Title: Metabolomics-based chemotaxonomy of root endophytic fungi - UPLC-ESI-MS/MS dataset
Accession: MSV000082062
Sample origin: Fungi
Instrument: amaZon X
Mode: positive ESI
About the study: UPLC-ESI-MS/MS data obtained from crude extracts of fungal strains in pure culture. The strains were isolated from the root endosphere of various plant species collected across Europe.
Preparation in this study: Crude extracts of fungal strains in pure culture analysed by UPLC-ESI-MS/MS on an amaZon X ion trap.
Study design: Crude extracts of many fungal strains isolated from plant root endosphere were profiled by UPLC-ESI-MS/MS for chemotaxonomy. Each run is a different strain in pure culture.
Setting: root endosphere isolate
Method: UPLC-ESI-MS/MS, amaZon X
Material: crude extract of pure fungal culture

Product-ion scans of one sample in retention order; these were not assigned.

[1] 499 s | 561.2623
544.994 6
544.026 39
542.998 100
526.057 14
525.026 34
517.061 5
516.022 7
515.001 15
507.035 3
500.991 6
500.081 15
499.050 45
498.064 17
497.025 47
489.112 3
487.081 10
483.075 8
482.142 4
481.983 11
481.046 36
475.093 6
472.076 5
471.072 9
469.046 4
457.054 3
453.099 3
313.007 4
299.001 5
284.997 4
273.011 12
271.113 3
245.002 8
217.008 3

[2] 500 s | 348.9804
331.197 21
330.206 20
329.178 100
313.193 9
312.175 5
311.194 23
301.164 3
295.215 3
293.154 6
289.214 3
269.142 3
265.177 4
251.175 5
233.086 4
221.077 20
203.112 8
189.213 4
187.164 3
185.130 6
147.130 3

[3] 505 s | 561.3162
546.191 31
545.176 100
544.055 29
543.013 70
542.039 9
526.023 7
525.026 24
517.064 5
516.150 4
515.040 11
500.071 11
499.054 24
498.048 12
497.043 34
487.065 7
483.054 3
482.088 8
481.091 20
475.095 4
472.008 4
471.107 9
469.104 3
454.064 4
273.000 6
245.104 3

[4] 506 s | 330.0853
313.188 100
311.222 7
295.203 53
293.193 3
277.180 10
275.145 5
267.195 5
257.123 3
253.191 5
239.123 4
225.102 4
223.101 5
221.082 7
203.142 4
201.163 3
199.130 3
191.177 12
189.124 12
187.157 5
161.152 3
147.143 3

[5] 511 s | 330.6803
313.195 100
312.195 7
311.201 39
295.174 39
293.174 14
287.147 4
285.141 4
283.135 3
277.167 6
273.191 4
255.095 4
253.258 3
252.171 3
251.110 7
247.137 6
239.212 4
235.153 4
223.134 4
221.085 10
213.131 3
203.081 7
201.169 5
191.179 12
189.187 16
187.108 12
161.145 6
149.182 3
147.148 4
145.043 4
141.094 3
109.133 3

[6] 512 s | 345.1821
328.118 10
327.193 95
326.115 27
325.139 100
315.165 14
312.175 23
311.209 71
309.141 20
307.144 13
299.130 16
295.202 8
294.125 10
293.161 50
291.119 7
289.115 10
287.180 27
285.061 8
284.147 9
283.220 22
271.086 8
261.070 19
255.079 8
251.085 15
240.159 12
237.093 13
235.089 16
233.026 8
203.116 24
201.122 22
199.088 10
189.184 32
187.127 39
159.073 11
147.111 19
145.089 18
119.088 10

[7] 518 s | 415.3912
398.134 7
397.178 10
396.959 9
396.157 15
368.240 3
297.069 4
296.164 16
295.129 66
279.056 4
277.059 4
271.177 3
259.049 4
247.090 10
151.055 6
145.041 5
133.066 16
127.108 5
120.117 9
119.103 100

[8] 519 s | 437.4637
423.286 11
421.240 98
420.212 25
419.211 48
418.122 43
407.086 14
403.169 17
401.213 10
394.215 16
393.252 15
392.136 11
385.253 11
369.175 19
368.272 10
365.202 10
335.150 13
321.111 12
304.085 32
303.104 100
285.116 10
283.162 18
281.163 22
278.053 11
275.121 26
265.203 14
253.178 12
251.050 12
241.147 10
238.964 14
234.960 11
225.048 10
203.099 12
201.091 11
194.145 10
189.076 11
159.126 13

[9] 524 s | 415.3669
398.187 35
397.151 36
396.178 22
395.198 14
379.260 5
370.166 5
369.187 4
360.016 4
315.195 5
299.182 4
297.057 9
296.120 9
295.112 47
279.154 15
277.043 6
273.152 4
271.897 5
271.243 5
271.124 16
259.067 5
257.162 4
255.151 5
253.277 6
247.092 8
227.232 4
225.197 4
208.983 5
206.983 4
199.031 4
183.128 6
151.074 5
133.136 19
127.103 15
120.134 4
119.144 100
115.090 5

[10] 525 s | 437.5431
421.196 92
420.237 10
419.242 34
418.228 26
417.206 6
403.212 34
401.170 9
400.234 7
393.295 44
392.257 10
391.240 20
385.215 10
377.110 7
375.287 6
367.148 10
365.203 14
353.129 10
341.165 7
323.149 11
321.173 11
311.172 16
309.140 8
305.134 7
295.114 23
285.235 53
284.134 15
283.154 100
281.107 25
280.132 9
279.118 8
275.216 7
267.152 11
265.151 8
263.128 9
261.079 8
245.123 13

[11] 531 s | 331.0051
314.182 13
313.178 100
312.215 3
311.153 16
296.161 13
295.164 61
293.185 5
277.184 8
275.175 7
271.190 4
268.255 4
253.185 6
249.079 7
239.103 6
237.210 3
235.162 6
229.033 3
225.155 5
223.104 11
221.072 12
203.135 6
201.110 3
199.122 4
197.087 3
191.149 17
189.132 11
187.097 6
185.157 6
169.007 3
161.063 6
149.194 3
147.109 5
133.043 3
121.115 4
109.129 7

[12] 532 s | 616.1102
599.977 11
598.969 31
597.987 100
376.015 15
357.999 9
285.019 6

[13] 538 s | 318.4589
301.328 19
300.269 100
283.327 14
282.275 67
265.269 9
264.303 5
252.202 3

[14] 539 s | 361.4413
344.183 17
343.208 73
330.157 8
329.181 45
326.192 16
325.177 68
315.203 5
312.176 20
311.149 100
301.163 11
297.216 8
295.204 7
294.131 8
293.149 38
284.176 6
283.195 29
275.216 4
269.126 3
265.178 5
253.241 4
251.081 5
237.142 5
233.130 4
203.199 4
201.100 10
197.072 3
191.121 7
189.197 7
187.174 10
159.085 3

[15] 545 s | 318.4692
301.200 29
300.268 100
299.171 17
289.057 3
285.199 5
283.283 14
282.283 77
281.245 4
265.242 8
264.283 15
189.164 6
177.103 4
123.148 4
106.070 5

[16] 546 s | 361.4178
344.149 6
343.167 72
342.283 11
329.184 37
325.184 78
315.216 4
311.183 100
307.219 3
301.196 9
297.123 7
295.238 5
294.149 5
293.147 33
283.183 29
279.086 4
275.136 4
273.235 3
269.149 8
265.159 8
255.046 4
251.172 8
239.098 4
237.175 5
235.176 6
233.131 6
225.120 4
209.040 6
201.125 11
191.141 12
189.143 13
187.139 9
183.064 5
159.100 5
157.101 4
147.060 6
145.144 4

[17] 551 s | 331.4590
314.193 24
313.216 100
296.182 13
295.205 61
277.170 6
253.117 4
235.117 3
223.184 3
221.125 5
201.214 3
191.191 7
189.133 12
187.170 5

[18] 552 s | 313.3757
296.198 11
295.168 100
294.267 13
278.158 4
277.139 13
271.170 6
270.116 5
267.189 17
257.128 3
254.108 4
253.166 15
239.129 4
235.105 6
213.106 3
211.082 5
209.144 3
199.111 4
189.153 11
187.134 8
185.102 4
173.095 3
161.104 8
159.123 3
147.146 3

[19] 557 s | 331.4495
314.203 18
313.175 100
296.175 14
295.190 54
277.137 5
267.233 4
253.104 5
221.129 6
203.259 5
201.152 4
191.197 9
189.161 14
187.182 6
149.120 3
147.108 5

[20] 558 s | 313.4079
296.196 22
295.839 4
295.155 100
294.246 67
278.263 6
277.188 13
272.104 4
271.251 4
271.063 10
270.147 6
269.190 10
268.292 6
267.166 24
260.116 4
259.282 3
255.104 3
253.119 16
239.139 10
235.110 9
226.047 3
225.107 15
221.045 4
211.095 8
205.130 8
203.124 10
201.143 5
199.121 6
191.106 3
189.115 20
187.166 12
161.157 10
159.098 5
147.011 4
133.118 4
123.161 7
121.161 4

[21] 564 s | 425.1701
408.280 29
407.250 100
406.247 17
405.245 62
397.242 11
389.234 16
387.251 12
379.249 9
369.214 8
353.128 9
337.205 10
335.171 11
325.203 10
323.159 8
319.221 8
293.157 11
291.144 11
285.170 8
283.176 31
281.129 15
269.123 11
267.156 21
263.072 8
241.083 10
229.136 35
228.206 16
227.111 25
225.109 9
223.078 12
215.107 10
213.085 9
211.113 14
201.140 7
189.101 30
171.158 14
161.105 10

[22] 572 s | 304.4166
302.192 19
287.135 53
286.303 8
285.183 38
284.235 83
275.239 8
269.143 59
267.279 13
260.063 11
259.191 8
252.990 14
251.116 19
247.155 7
247.029 10
245.095 7
231.055 10
226.960 12
212.248 100
209.100 21
189.076 8
187.081 10
173.084 9
161.071 8
152.022 6
147.017 15
123.116 7
102.013 7

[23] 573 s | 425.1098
408.255 8
407.251 39
405.254 10
390.276 23
389.240 100
371.236 7
353.196 6
347.256 6
337.201 5
321.192 4
320.272 7
319.183 33
307.185 5
305.174 13
301.179 9
294.175 11
293.175 60
291.249 5
287.158 4
283.180 5
281.170 4
277.171 10
275.194 11
267.204 6
265.137 10
263.170 8
252.215 7
251.227 22
235.132 4
229.160 4
225.085 8
211.132 40
195.139 4
193.114 7
183.145 8
171.111 7

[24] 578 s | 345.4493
328.202 34
327.934 3
327.211 100
314.190 8
313.176 64
309.206 6
300.252 6
296.203 25
295.183 82
289.158 4
285.238 9
282.272 4
277.145 16
267.150 9
254.203 3
253.147 9
251.184 3
237.111 7
235.119 8
221.134 4
203.137 7
201.202 8
191.157 13
189.143 18
187.159 9
167.105 3
161.102 5
159.115 3
157.082 4
147.128 4
109.136 3

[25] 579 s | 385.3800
368.128 12
367.149 34
326.165 7
325.193 14
273.069 3
178.036 6
177.048 100

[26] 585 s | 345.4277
328.177 7
327.178 100
326.291 7
314.242 12
313.193 56
309.137 10
300.305 14
296.146 10
295.166 74
289.172 3
285.201 7
282.333 7
277.184 15
267.144 7
257.160 4
253.184 9
239.187 6
237.079 5
235.152 9
221.178 5
213.070 4
211.066 3
205.050 3
201.105 4
199.081 3
191.146 15
189.196 15
187.139 6
161.083 4
155.085 3
149.151 3
147.176 4
123.160 4
121.156 3
120.109 4

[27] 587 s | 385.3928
368.222 18
367.217 100
349.252 9
339.182 4
329.203 7
325.169 4
313.164 9
177.033 21

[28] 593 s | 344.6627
327.220 21
326.184 5
313.197 8
301.289 19
300.322 100
299.176 4
298.293 9
295.152 13
288.960 3
282.292 8
277.138 3
251.192 3
225.163 5
121.157 12
120.095 99
118.104 4
102.132 64

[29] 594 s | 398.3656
381.223 16
380.204 93
379.308 57
378.842 6
378.239 6
370.201 10
369.099 4
354.089 4
348.261 3
341.231 3
341.023 6
340.128 16
330.143 7
312.098 5
298.169 5
297.146 33
296.289 100
290.162 4
289.050 42
287.073 5
283.168 4
279.979 4
279.125 8
278.183 4
273.181 3
253.154 8
251.196 11
229.082 7
228.106 4
227.117 6
225.168 3
215.189 3
201.208 4
188.030 6
152.020 5

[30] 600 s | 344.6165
328.220 20
327.820 20
327.103 54
326.102 36
325.190 41
313.171 43
311.131 33
309.181 28
300.336 70
299.209 9
295.170 76
293.128 9
289.231 18
287.122 30
283.126 25
282.290 8
281.065 8
277.205 20
271.096 11
268.152 15
258.985 9
253.053 9
240.193 48
237.058 10
217.242 8
209.068 11
203.090 12
201.137 11
195.179 14
191.143 13
187.143 25
185.173 23
162.984 9
149.087 8
133.115 8
120.136 100

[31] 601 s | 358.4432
341.269 5
340.300 45
338.963 7
322.352 7
301.281 10
300.281 100
282.289 43
265.163 6

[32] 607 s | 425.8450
409.280 83
408.294 30
407.271 93
406.224 15
397.238 11
391.283 10
389.186 27
367.172 10
355.076 26
339.221 13
327.083 19
325.171 15
315.189 11
315.022 14
314.036 8
311.228 9
309.257 22
301.082 10
286.158 14
285.127 61
283.184 14
269.201 9
268.050 14
267.145 100
254.276 17
249.116 14
245.118 35
244.108 65
243.102 42
227.110 20
225.106 9
211.076 9
209.145 47
197.161 21
187.112 8
173.100 12

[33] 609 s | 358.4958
355.399 19
354.678 18
342.805 20
342.256 34
341.928 31
341.409 18
340.340 63
340.171 77
339.213 89
337.676 21
336.109 20
323.117 30
322.147 19
318.835 18
317.803 28
314.240 43
312.133 47
311.177 27
300.199 100
299.212 26
298.232 41
296.326 25
295.289 18
291.303 18
288.053 27
283.043 20
282.346 19
265.158 46
255.058 36
206.949 20
187.130 38
169.093 27
139.075 33
120.069 61
119.146 27

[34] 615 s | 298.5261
296.967 5
296.679 9
281.203 30
280.062 11
279.804 43
279.193 32
278.303 36
278.130 100
268.740 6
263.116 11
260.084 8
253.114 5
252.279 19
251.991 27
239.899 23
237.085 7
203.147 4
197.214 15
195.959 9
179.178 31
174.052 7
171.053 16
163.083 4
153.114 10
113.116 10

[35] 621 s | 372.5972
355.337 3
354.411 5
354.272 35
337.366 3
336.370 5
301.327 19
300.245 100
283.267 10
282.242 30
265.240 5
117.144 6
116.122 59

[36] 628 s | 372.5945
355.949 4
355.313 6
354.948 4
354.341 29
353.283 8
336.341 9
310.244 4
301.289 19
300.283 100
284.233 9
283.278 63
282.262 39
117.133 6
116.141 55

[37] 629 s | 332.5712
314.210 18
313.155 100
296.177 13
295.184 52
277.183 5
275.170 5
253.157 4
235.120 3
223.136 6
221.119 7
203.171 5
201.177 6
191.178 8
189.152 12
187.164 4
161.142 4

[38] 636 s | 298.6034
279.116 100
268.178 22
253.147 61
251.210 44

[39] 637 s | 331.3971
314.175 23
313.213 100
296.197 11
295.161 63
284.346 3
277.164 12
267.181 5
257.138 4
253.133 6
249.157 4
240.262 7
239.135 7
237.156 4
235.103 4
225.138 3
223.116 3
221.156 3
203.150 4
191.123 7
190.101 3
189.131 11
187.195 9
185.068 3
147.089 3
145.113 5
123.162 4

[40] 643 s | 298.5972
280.804 70
280.152 44
279.222 100
277.866 9
269.240 7
262.179 6
261.209 4
245.243 18
244.991 7
243.147 11
219.052 3
208.927 5
200.928 15
199.958 3
186.084 10
184.209 9
183.142 55
179.960 11
165.210 4
158.147 4
147.115 10
141.083 4
133.991 11
129.053 24
